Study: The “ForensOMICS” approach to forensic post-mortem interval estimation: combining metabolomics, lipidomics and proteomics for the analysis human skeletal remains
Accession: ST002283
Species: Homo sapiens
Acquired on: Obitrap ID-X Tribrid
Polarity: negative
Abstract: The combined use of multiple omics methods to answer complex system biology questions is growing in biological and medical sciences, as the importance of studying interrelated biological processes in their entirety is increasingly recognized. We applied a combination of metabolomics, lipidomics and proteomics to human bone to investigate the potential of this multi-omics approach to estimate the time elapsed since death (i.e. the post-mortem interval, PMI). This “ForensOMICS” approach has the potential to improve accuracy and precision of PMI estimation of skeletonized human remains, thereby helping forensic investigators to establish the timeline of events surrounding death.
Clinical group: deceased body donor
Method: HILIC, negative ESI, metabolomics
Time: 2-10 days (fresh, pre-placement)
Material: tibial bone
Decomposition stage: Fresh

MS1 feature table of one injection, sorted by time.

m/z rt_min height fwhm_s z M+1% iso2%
829.5789 8.09 1.7e5 6 - - -
959.6780 8.09 1.5e5 16 - - -
1034.7915 8.09 5.7e4 13 - - -
1011.7056 8.09 5.4e4 15 - - -
897.5658 8.09 5.1e4 4 - - -
944.7270 8.10 1.3e5 14 - - -
1081.8650 8.10 8.5e4 5 1 94 53
947.5358 8.10 4.8e4 5 - - -
835.6640 8.11 1.9e5 5 1 65 -
953.7042 8.11 1.8e5 6 - - -
885.5651 8.11 1.4e5 5 1 51 -
879.5492 8.11 1.0e5 5 - - -
1036.8073 8.11 9.7e4 21 - - -
1195.9500 8.11 9.6e4 5 1 76 43
862.6775 8.11 6.2e4 7 - - -
560.3470 8.11 6.1e4 37 - - -
1049.7335 8.11 4.9e4 3 - - -
768.5138 8.11 4.6e4 4 - - -
481.3288 8.12 1.2e5 20 - - -
823.5895 8.12 7.9e4 5 1 82 -
951.6694 8.12 7.5e4 27 1 82 -
1008.6983 8.12 7.2e4 10 - - -
483.3263 8.12 5.0e4 28 - - -
953.5527 8.12 4.7e4 5 - - -
909.6616 8.13 2.2e5 30 1 65 -
929.6829 8.13 1.4e5 5 1 52 -
582.5078 8.13 8.9e4 7 1 48 -
954.6944 8.13 8.7e4 8 - - -
1008.7777 8.13 6.5e4 4 - - -
508.8744 8.13 6.5e4 11 - - -
1041.7172 8.13 6.3e4 17 - - -
994.6851 8.13 6.2e4 9 - - -
978.7281 8.13 5.2e4 6 - - -
986.7471 8.13 4.7e4 29 - - -
606.3216 8.13 4.6e4 14 - - -
960.6800 8.14 1.3e5 15 - - -
827.6364 8.14 6.1e4 6 1 70 -
880.5517 8.14 4.6e4 5 - - -
378.9166 8.15 2.0e5 35 - - -
907.6458 8.15 1.1e5 48 - - -
